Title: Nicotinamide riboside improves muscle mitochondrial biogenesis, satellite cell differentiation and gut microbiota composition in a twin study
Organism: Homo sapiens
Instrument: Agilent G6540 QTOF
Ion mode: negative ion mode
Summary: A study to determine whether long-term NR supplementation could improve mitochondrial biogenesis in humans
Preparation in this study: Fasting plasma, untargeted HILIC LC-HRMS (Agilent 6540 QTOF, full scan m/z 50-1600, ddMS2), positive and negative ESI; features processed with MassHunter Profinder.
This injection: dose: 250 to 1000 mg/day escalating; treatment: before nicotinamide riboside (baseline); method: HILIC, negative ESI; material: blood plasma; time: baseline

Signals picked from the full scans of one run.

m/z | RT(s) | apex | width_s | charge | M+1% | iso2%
264.992 | 287 | 1.0e3 | 10 | - | - | -
584.997 | 287 | 9.4e2 | 7 | - | - | -
655.004 | 287 | 8.7e2 | 9 | - | - | -
540.993 | 287 | 8.6e2 | 15 | - | - | -
294.988 | 287 | 9.7e2 | 5 | - | - | -
622.999 | 287 | 8.4e2 | 12 | - | - | -
473.001 | 288 | 1.2e3 | 9 | - | - | -
418.997 | 288 | 8.8e2 | 12 | - | - | -
500.996 | 288 | 8.6e2 | 6 | - | - | -
508.990 | 288 | 8.4e2 | 4 | - | - | -
597.004 | 288 | 9.0e2 | 14 | - | - | -
326.989 | 289 | 1.3e3 | 6 | - | - | -
382.997 | 289 | 9.1e2 | 20 | - | - | -
510.884 | 289 | 8.6e2 | 7 | - | - | -
422.999 | 290 | 8.7e2 | 10 | - | - | -
510.879 | 290 | 8.2e2 | 7 | - | - | -
268.986 | 290 | 9.4e2 | 4 | - | - | -
578.870 | 290 | 9.2e2 | 11 | - | - | -
318.988 | 290 | 8.8e2 | 6 | - | - | -
522.995 | 290 | 8.3e2 | 4 | - | - | -
412.988 | 291 | 9.3e2 | 12 | - | - | -
526.993 | 291 | 8.6e2 | 14 | - | - | -
308.998 | 292 | 1.1e3 | 15 | - | - | -
338.992 | 292 | 1.1e3 | 11 | - | - | -
324.993 | 292 | 1.1e3 | 14 | - | - | -
368.993 | 292 | 1.0e3 | 15 | - | - | -
480.995 | 292 | 8.7e2 | 4 | - | - | -
440.996 | 293 | 1.2e3 | 21 | - | - | -
134.865 | 293 | 9.4e2 | 4 | - | - | -
444.983 | 293 | 9.1e2 | 13 | - | - | -
288.994 | 293 | 8.9e2 | 19 | - | - | -
580.994 | 293 | 8.8e2 | 20 | - | - | -
438.996 | 293 | 8.4e2 | 12 | - | - | -
532.997 | 293 | 8.4e2 | 16 | - | - | -
484.999 | 293 | 8.7e2 | 12 | - | - | -
418.993 | 294 | 1.1e3 | 9 | - | - | -
370.994 | 294 | 1.1e3 | 26 | - | - | -
488.994 | 294 | 1.0e3 | 39 | - | - | -
256.987 | 294 | 9.7e2 | 17 | - | - | -
740.997 | 294 | 8.8e2 | 4 | - | - | -
722.999 | 295 | 8.7e2 | 18 | - | - | -
682.997 | 295 | 8.2e2 | 9 | - | - | -
438.993 | 296 | 9.8e2 | 10 | - | - | -
379.000 | 296 | 9.6e2 | 10 | - | - | -
281.008 | 296 | 9.3e2 | 3 | - | - | -
604.999 | 296 | 9.1e2 | 18 | - | - | -
396.992 | 296 | 8.9e2 | 17 | - | - | -
394.986 | 296 | 8.5e2 | 11 | - | - | -
538.996 | 296 | 8.2e2 | 16 | - | - | -
342.984 | 296 | 9.4e2 | 20 | - | - | -
436.994 | 296 | 9.2e2 | 11 | - | - | -
572.998 | 296 | 9.2e2 | 26 | - | - | -
468.993 | 297 | 9.5e2 | 27 | - | - | -
637.005 | 297 | 9.2e2 | 17 | - | - | -
514.996 | 297 | 8.8e2 | 18 | - | - | -
186.104 | 297 | 8.4e2 | 42 | - | - | -
391.000 | 298 | 1.1e3 | 13 | - | - | -
472.994 | 298 | 9.4e2 | 6 | - | - | -
324.992 | 299 | 1.1e3 | 6 | - | - | -
678.996 | 299 | 9.2e2 | 6 | - | - | -
406.994 | 299 | 9.2e2 | 10 | - | - | -
338.998 | 299 | 8.7e2 | 6 | - | - | -
354.988 | 299 | 8.6e2 | 6 | - | - | -
537.000 | 300 | 8.4e2 | 19 | - | - | -
458.992 | 301 | 1.1e3 | 29 | - | - | -
665.000 | 301 | 9.3e2 | 13 | - | - | -
505.006 | 301 | 8.6e2 | 6 | - | - | -
262.993 | 301 | 8.6e2 | 18 | - | - | -
398.995 | 301 | 8.6e2 | 6 | - | - | -
656.995 | 301 | 8.3e2 | 6 | - | - | -
366.998 | 301 | 8.2e2 | 9 | - | - | -
636.994 | 301 | 9.2e2 | 3 | - | - | -
517.004 | 301 | 8.7e2 | 8 | - | - | -
597.000 | 301 | 8.4e2 | 31 | - | - | -
742.999 | 301 | 8.3e2 | 26 | - | - | -
508.988 | 302 | 1.0e3 | 7 | - | - | -
218.989 | 302 | 1.0e3 | 11 | - | - | -
384.991 | 302 | 9.3e2 | 10 | - | - | -
546.999 | 302 | 9.2e2 | 2 | - | - | -
410.993 | 302 | 8.3e2 | 10 | - | - | -
621.000 | 302 | 8.2e2 | 20 | - | - | -
298.996 | 302 | 9.6e2 | 38 | - | - | -
448.986 | 302 | 9.3e2 | 9 | - | - | -
268.988 | 303 | 1.1e3 | 21 | - | - | -
341.003 | 303 | 1.0e3 | 7 | - | - | -
390.997 | 303 | 1.0e3 | 6 | - | - | -
450.995 | 303 | 9.2e2 | 26 | - | - | -
555.000 | 303 | 9.1e2 | 28 | - | - | -
574.999 | 303 | 8.4e2 | 18 | - | - | -
533.006 | 303 | 8.2e2 | 7 | - | - | -
316.949 | 304 | 1.3e3 | 9 | - | - | -
326.993 | 304 | 1.2e3 | 14 | - | - | -
318.988 | 304 | 8.7e2 | 12 | - | - | -
362.989 | 305 | 1.0e3 | 6 | - | - | -
489.001 | 306 | 9.0e2 | 10 | - | - | -
318.982 | 306 | 8.2e2 | 4 | - | - | -
280.981 | 307 | 9.6e2 | 6 | - | - | -
615.001 | 307 | 8.5e2 | 30 | - | - | -
424.997 | 307 | 8.5e2 | 9 | - | - | -
524.996 | 308 | 9.4e2 | 23 | - | - | -
540.998 | 309 | 1.1e3 | 10 | - | - | -
295.064 | 309 | 1.0e3 | 7 | - | - | -
513.000 | 309 | 9.7e2 | 20 | - | - | -
334.993 | 309 | 9.1e2 | 18 | - | - | -
633.003 | 309 | 8.3e2 | 19 | - | - | -
480.991 | 309 | 1.0e3 | 4 | - | - | -
290.995 | 309 | 9.4e2 | 4 | - | - | -
426.990 | 310 | 1.1e3 | 32 | - | - | -
781.019 | 310 | 8.9e2 | 4 | - | - | -
274.994 | 310 | 9.3e2 | 17 | - | - | -
661.005 | 310 | 8.9e2 | 8 | - | - | -
647.006 | 310 | 8.3e2 | 11 | - | - | -
432.997 | 311 | 1.2e3 | 78 | - | - | -
314.990 | 311 | 1.1e3 | 30 | - | - | -
408.993 | 312 | 1.3e3 | 37 | - | - | -
340.999 | 312 | 1.3e3 | 18 | - | - | -
338.995 | 312 | 1.1e3 | 4 | - | - | -
258.999 | 312 | 9.7e2 | 12 | - | - | -
256.988 | 312 | 9.4e2 | 12 | - | - | -
450.997 | 312 | 8.6e2 | 6 | - | - | -
455.000 | 312 | 1.2e3 | 33 | - | - | -
440.994 | 312 | 1.1e3 | 10 | - | - | -
423.000 | 312 | 1.1e3 | 45 | - | - | -
444.988 | 312 | 1.0e3 | 8 | - | - | -
590.992 | 312 | 9.6e2 | 12 | - | - | -
616.998 | 312 | 9.5e2 | 37 | - | - | -
577.000 | 312 | 8.2e2 | 25 | - | - | -
558.998 | 313 | 1.1e3 | 13 | - | - | -
442.993 | 313 | 9.1e2 | 6 | - | - | -
637.003 | 313 | 8.9e2 | 18 | - | - | -
548.999 | 313 | 8.9e2 | 60 | - | - | -
573.002 | 313 | 8.6e2 | 3 | - | - | -
322.991 | 313 | 8.5e2 | 14 | - | - | -
437.000 | 313 | 8.5e2 | 6 | - | - | -
380.994 | 313 | 8.5e2 | 19 | - | - | -
394.985 | 313 | 1.1e3 | 6 | - | - | -
492.997 | 313 | 8.3e2 | 14 | - | - | -
498.998 | 313 | 8.3e2 | 9 | - | - | -
719.007 | 313 | 8.3e2 | 22 | - | - | -
786.998 | 313 | 8.2e2 | 12 | - | - | -
550.999 | 314 | 1.1e3 | 19 | - | - | -
382.996 | 314 | 9.5e2 | 9 | - | - | -
370.998 | 314 | 9.0e2 | 20 | - | - | -
579.001 | 314 | 9.0e2 | 5 | - | - | -
632.998 | 314 | 8.6e2 | 4 | - | - | -
272.981 | 314 | 8.5e2 | 9 | - | - | -
580.998 | 314 | 8.2e2 | 15 | - | - | -
396.995 | 315 | 1.1e3 | 6 | - | - | -
500.994 | 315 | 1.1e3 | 32 | - | - | -
421.002 | 315 | 9.6e2 | 9 | - | - | -
466.999 | 315 | 9.4e2 | 20 | - | - | -
386.991 | 315 | 9.4e2 | 2 | - | - | -
656.998 | 315 | 8.3e2 | 8 | - | - | -
341.003 | 315 | 1.2e3 | 6 | - | - | -
346.995 | 315 | 1.0e3 | 28 | - | - | -
585.002 | 315 | 9.9e2 | 9 | - | - | -
544.977 | 315 | 9.8e2 | 4 | - | - | -
605.002 | 315 | 9.7e2 | 13 | - | - | -
330.999 | 315 | 9.1e2 | 14 | - | - | -
406.996 | 315 | 8.9e2 | 9 | - | - | -
461.002 | 315 | 8.8e2 | 6 | - | - | -
428.997 | 315 | 8.4e2 | 17 | - | - | -
473.000 | 316 | 1.2e3 | 23 | - | - | -
530.997 | 316 | 1.1e3 | 14 | - | - | -
322.996 | 316 | 1.0e3 | 3 | - | - | -
483.000 | 316 | 1.0e3 | 34 | - | - | -
554.998 | 316 | 1.0e3 | 22 | - | - | -
389.000 | 316 | 9.8e2 | 15 | - | - | -
342.991 | 316 | 9.3e2 | 4 | - | - | -
385.001 | 316 | 8.7e2 | 7 | - | - | -
181.061 | 316 | 8.4e2 | 12 | - | - | -
600.997 | 316 | 8.3e2 | 7 | - | - | -
362.994 | 316 | 9.9e2 | 11 | - | - | -
542.996 | 316 | 9.1e2 | 8 | - | - | -
503.000 | 316 | 8.8e2 | 12 | - | - | -
438.994 | 316 | 8.7e2 | 16 | - | - | -
491.000 | 316 | 8.5e2 | 8 | - | - | -
252.992 | 316 | 8.3e2 | 13 | - | - | -
643.002 | 316 | 8.2e2 | 20 | - | - | -
61.989 | 317 | 1.2e3 | 18 | - | - | -
458.995 | 317 | 1.2e3 | 12 | - | - | -
522.998 | 317 | 1.1e3 | 15 | - | - | -
342.986 | 317 | 1.1e3 | 12 | - | - | -
448.995 | 317 | 1.1e3 | 18 | - | - | -
334.991 | 317 | 1.0e3 | 8 | - | - | -
697.005 | 317 | 9.8e2 | 12 | - | - | -
453.000 | 317 | 9.8e2 | 13 | - | - | -
694.989 | 317 | 9.3e2 | 21 | - | - | -
608.988 | 317 | 8.5e2 | 3 | - | - | -
250.995 | 317 | 8.4e2 | 12 | - | - | -
418.997 | 318 | 1.2e3 | 29 | - | - | -
532.999 | 318 | 9.9e2 | 28 | - | - | -
400.996 | 318 | 9.4e2 | 24 | - | - | -
515.002 | 318 | 9.2e2 | 21 | - | - | -
641.001 | 318 | 8.5e2 | 18 | - | - | -
490.995 | 318 | 1.3e3 | 28 | - | - | -
368.993 | 318 | 1.3e3 | 15 | - | - | -
468.999 | 318 | 1.2e3 | 27 | - | - | -
300.993 | 318 | 1.2e3 | 15 | - | - | -
418.991 | 318 | 1.2e3 | 17 | - | - | -
291.004 | 318 | 1.1e3 | 10 | - | - | -
538.998 | 318 | 1.0e3 | 32 | - | - | -
208.985 | 318 | 1.0e3 | 19 | - | - | -
497.001 | 318 | 9.8e2 | 20 | - | - | -
176.998 | 318 | 9.6e2 | 25 | - | - | -
534.999 | 318 | 8.8e2 | 17 | - | - | -
494.990 | 318 | 8.6e2 | 6 | - | - | -
611.004 | 318 | 8.5e2 | 18 | - | - | -
644.983 | 318 | 8.3e2 | 12 | - | - | -
1033.990 | 319 | 1.3e3 | 22 | - | - | -
374.991 | 319 | 1.3e3 | 38 | - | - | -
416.999 | 319 | 1.1e3 | 30 | - | - | -
561.000 | 319 | 1.0e3 | 35 | - | - | -
520.995 | 319 | 9.1e2 | 34 | - | - | -
316.994 | 319 | 9.0e2 | 10 | - | - | -
236.997 | 319 | 8.5e2 | 4 | - | - | -
449.006 | 319 | 8.4e2 | 6 | - | - | -
663.002 | 319 | 8.3e2 | 5 | - | - | -
517.000 | 319 | 8.2e2 | 11 | - | - | -
280.984 | 320 | 1.1e3 | 13 | - | - | -
583.000 | 320 | 1.1e3 | 45 | - | - | -
602.999 | 320 | 9.6e2 | 19 | - | - | -
615.001 | 320 | 9.1e2 | 20 | - | - | -
320.993 | 320 | 8.3e2 | 7 | - | - | -
356.994 | 320 | 1.3e3 | 32 | - | - | -
71.014 | 320 | 1.3e3 | 8 | - | - | -
336.992 | 320 | 1.2e3 | 21 | - | - | -
456.994 | 320 | 1.0e3 | 34 | - | - | -
192.990 | 320 | 9.4e2 | 23 | - | - | -
715.002 | 320 | 9.0e2 | 30 | - | - | -
366.990 | 320 | 8.7e2 | 7 | - | - | -
286.990 | 321 | 1.0e3 | 11 | - | - | -
304.985 | 321 | 1.0e3 | 6 | - | - | -
190.995 | 321 | 9.5e2 | 8 | - | - | -
131.035 | 321 | 9.5e2 | 15 | - | - | -
378.998 | 321 | 9.3e2 | 13 | - | - | -
594.989 | 321 | 8.7e2 | 10 | - | - | -
402.997 | 321 | 8.6e2 | 30 | - | - | -
471.002 | 321 | 8.6e2 | 12 | - | - | -
107.035 | 321 | 8.5e2 | 13 | - | - | -
681.010 | 321 | 8.4e2 | 3 | - | - | -
699.001 | 321 | 8.3e2 | 20 | - | - | -
730.998 | 321 | 8.2e2 | 4 | - | - | -
394.988 | 321 | 1.3e3 | 13 | - | - | -
420.995 | 321 | 1.2e3 | 24 | - | - | -
711.004 | 321 | 8.8e2 | 13 | - | - | -
384.995 | 322 | 1.1e3 | 26 | - | - | -
537.003 | 322 | 1.1e3 | 21 | - | - | -
508.995 | 322 | 9.5e2 | 9 | - | - | -
534.995 | 322 | 9.0e2 | 11 | - | - | -
446.997 | 322 | 8.6e2 | 17 | - | - | -
368.109 | 323 | 1.3e3 | 13 | - | - | -
406.996 | 323 | 1.3e3 | 7 | - | - | -
259.001 | 323 | 1.2e3 | 13 | - | - | -
149.046 | 323 | 1.2e3 | 15 | - | - | -
118.993 | 323 | 1.0e3 | 12 | - | - | -
424.990 | 323 | 9.7e2 | 13 | - | - | -
499.001 | 323 | 9.5e2 | 13 | - | - | -
600.997 | 323 | 9.3e2 | 5 | - | - | -
404.987 | 323 | 9.2e2 | 5 | - | - | -
526.997 | 323 | 8.9e2 | 24 | - | - | -
747.000 | 323 | 8.5e2 | 21 | - | - | -
168.990 | 323 | 9.4e2 | 20 | - | - | -
748.992 | 323 | 8.2e2 | 7 | - | - | -
318.994 | 324 | 1.1e3 | 5 | - | - | -
665.003 | 324 | 1.1e3 | 17 | - | - | -
505.001 | 324 | 1.1e3 | 24 | - | - | -
451.000 | 324 | 1.0e3 | 17 | - | - | -
486.998 | 324 | 8.9e2 | 19 | - | - | -
632.999 | 324 | 8.7e2 | 12 | - | - | -
484.994 | 324 | 8.4e2 | 4 | - | - | -
607.005 | 324 | 8.4e2 | 16 | - | - | -
440.998 | 324 | 1.3e3 | 13 | - | - | -
94.995 | 324 | 1.2e3 | 16 | - | - | -
324.992 | 324 | 1.0e3 | 32 | - | - | -
540.997 | 324 | 1.0e3 | 12 | - | - | -
597.003 | 324 | 9.2e2 | 25 | - | - | -
587.003 | 324 | 9.1e2 | 31 | - | - | -
511.000 | 324 | 9.1e2 | 10 | - | - | -
724.997 | 324 | 8.5e2 | 12 | - | - | -
360.997 | 324 | 8.3e2 | 10 | - | - | -
228.992 | 325 | 1.0e3 | 23 | - | - | -
416.998 | 325 | 9.0e2 | 10 | - | - | -
224.997 | 325 | 8.3e2 | 21 | - | - | -
344.985 | 326 | 1.2e3 | 14 | - | - | -
338.994 | 326 | 1.1e3 | 16 | - | - | -
322.994 | 326 | 1.0e3 | 6 | - | - | -
590.997 | 326 | 8.8e2 | 16 | - | - | -
506.998 | 326 | 8.2e2 | 24 | - | - | -
472.996 | 326 | 1.1e3 | 22 | - | - | -
585.003 | 326 | 1.0e3 | 10 | - | - | -
470.994 | 326 | 9.4e2 | 13 | - | - | -
236.994 | 326 | 9.2e2 | 3 | - | - | -
517.001 | 326 | 9.1e2 | 6 | - | - | -
444.987 | 326 | 8.9e2 | 4 | - | - | -
761.002 | 326 | 8.4e2 | 24 | - | - | -
512.995 | 326 | 8.4e2 | 11 | - | - | -
452.994 | 326 | 8.3e2 | 9 | - | - | -
793.010 | 326 | 8.2e2 | 18 | - | - | -
254.988 | 326 | 8.2e2 | 4 | - | - | -
680.997 | 327 | 9.6e2 | 8 | - | - | -
180.989 | 327 | 9.4e2 | 7 | - | - | -
415.001 | 327 | 8.7e2 | 6 | - | - | -
754.999 | 327 | 8.4e2 | 48 | - | - | -
296.997 | 327 | 8.2e2 | 31 | - | - | -
320.997 | 327 | 1.1e3 | 9 | - | - | -
464.998 | 327 | 9.7e2 | 45 | - | - | -
438.992 | 327 | 9.4e2 | 5 | - | - | -
434.999 | 327 | 9.1e2 | 28 | - | - | -
657.003 | 327 | 8.7e2 | 6 | - | - | -
865.014 | 328 | 8.2e2 | 12 | - | - | -
318.989 | 329 | 1.1e3 | 12 | - | - | -
624.993 | 329 | 8.9e2 | 10 | - | - | -
450.992 | 329 | 9.3e2 | 7 | - | - | -
406.991 | 329 | 9.0e2 | 12 | - | - | -
442.988 | 329 | 8.3e2 | 6 | - | - | -
191.995 | 330 | 1.2e3 | 4 | - | - | -
230.992 | 330 | 1.1e3 | 4 | - | - | -
259.982 | 330 | 1.0e3 | 4 | - | - | -
768.999 | 330 | 9.6e2 | 33 | - | - | -
540.989 | 330 | 9.3e2 | 17 | - | - | -
632.993 | 330 | 8.2e2 | 11 | - | - | -
567.002 | 331 | 1.0e3 | 39 | - | - | -
272.998 | 331 | 9.3e2 | 13 | - | - | -
306.996 | 331 | 9.7e2 | 7 | - | - | -
580.993 | 331 | 9.4e2 | 7 | - | - | -
622.999 | 331 | 9.2e2 | 21 | - | - | -
268.987 | 333 | 9.0e2 | 17 | - | - | -
563.008 | 334 | 9.6e2 | 5 | - | - | -
300.993 | 334 | 1.0e3 | 20 | - | - | -
520.999 | 335 | 1.1e3 | 5 | - | - | -
394.985 | 336 | 9.1e2 | 10 | - | - | -
452.923 | 337 | 1.1e3 | 2 | - | - | -
341.001 | 337 | 1.0e3 | 14 | - | - | -
737.007 | 337 | 8.3e2 | 10 | - | - | -
520.911 | 338 | 1.2e3 | 3 | - | - | -
434.991 | 338 | 8.7e2 | 6 | - | - | -
316.988 | 339 | 1.0e3 | 13 | - | - | -
256.986 | 339 | 9.7e2 | 16 | - | - | -
372.997 | 339 | 9.4e2 | 25 | - | - | -
517.001 | 339 | 8.2e2 | 7 | - | - | -
599.001 | 340 | 1.0e3 | 45 | - | - | -
506.997 | 340 | 8.8e2 | 10 | - | - | -
431.001 | 340 | 8.2e2 | 5 | - | - | -
486.995 | 340 | 1.0e3 | 15 | - | - | -
453.000 | 340 | 8.5e2 | 9 | - | - | -
597.000 | 340 | 8.2e2 | 16 | - | - | -
554.999 | 341 | 8.7e2 | 12 | - | - | -
683.009 | 341 | 8.4e2 | 15 | - | - | -
346.996 | 342 | 8.5e2 | 15 | - | - | -
384.991 | 342 | 8.8e2 | 5 | - | - | -
580.999 | 342 | 8.7e2 | 34 | - | - | -
500.996 | 343 | 9.5e2 | 32 | - | - | -
478.998 | 343 | 9.2e2 | 17 | - | - | -
654.992 | 343 | 8.6e2 | 7 | - | - | -
252.991 | 343 | 8.2e2 | 7 | - | - | -
356.999 | 344 | 9.5e2 | 11 | - | - | -
366.989 | 344 | 9.4e2 | 7 | - | - | -
513.000 | 344 | 8.6e2 | 16 | - | - | -
502.997 | 344 | 8.4e2 | 6 | - | - | -
386.993 | 345 | 9.1e2 | 6 | - | - | -
304.988 | 345 | 8.5e2 | 6 | - | - | -
412.994 | 345 | 8.6e2 | 8 | - | - | -
662.998 | 345 | 8.5e2 | 7 | - | - | -
586.997 | 345 | 8.2e2 | 10 | - | - | -
534.996 | 346 | 1.0e3 | 17 | - | - | -
414.999 | 346 | 9.6e2 | 11 | - | - | -
815.005 | 346 | 8.8e2 | 4 | - | - | -
446.993 | 346 | 8.5e2 | 7 | - | - | -
522.998 | 346 | 9.6e2 | 37 | - | - | -
368.994 | 346 | 8.8e2 | 13 | - | - | -
458.991 | 346 | 8.8e2 | 13 | - | - | -
403.001 | 346 | 8.2e2 | 15 | - | - | -
315.042 | 347 | 1.3e3 | 23 | - | - | -
374.989 | 347 | 1.2e3 | 28 | - | - | -
494.988 | 347 | 1.1e3 | 4 | - | - | -
456.993 | 347 | 1.1e3 | 10 | - | - | -
490.998 | 347 | 1.1e3 | 13 | - | - | -
487.003 | 347 | 1.0e3 | 6 | - | - | -
391.001 | 347 | 9.5e2 | 8 | - | - | -
434.994 | 347 | 9.1e2 | 18 | - | - | -
645.000 | 347 | 9.0e2 | 23 | - | - | -
132.868 | 347 | 8.9e2 | 15 | - | - | -
588.996 | 347 | 8.6e2 | 5 | - | - | -
520.994 | 347 | 8.3e2 | 9 | - | - | -
318.985 | 348 | 1.2e3 | 9 | - | - | -
454.997 | 348 | 1.1e3 | 20 | - | - | -
450.998 | 348 | 1.1e3 | 18 | - | - | -
616.999 | 348 | 1.1e3 | 6 | - | - | -
423.001 | 348 | 1.0e3 | 11 | - | - | -
564.998 | 348 | 1.0e3 | 12 | - | - | -
230.989 | 348 | 1.0e3 | 8 | - | - | -
637.001 | 348 | 1.0e3 | 29 | - | - | -
488.998 | 348 | 9.4e2 | 10 | - | - | -
492.997 | 348 | 9.3e2 | 30 | - | - | -
641.006 | 348 | 8.8e2 | 14 | - | - | -
605.001 | 348 | 8.8e2 | 53 | - | - | -
298.992 | 348 | 8.8e2 | 8 | - | - | -
558.994 | 348 | 8.8e2 | 7 | - | - | -
474.993 | 348 | 8.7e2 | 24 | - | - | -
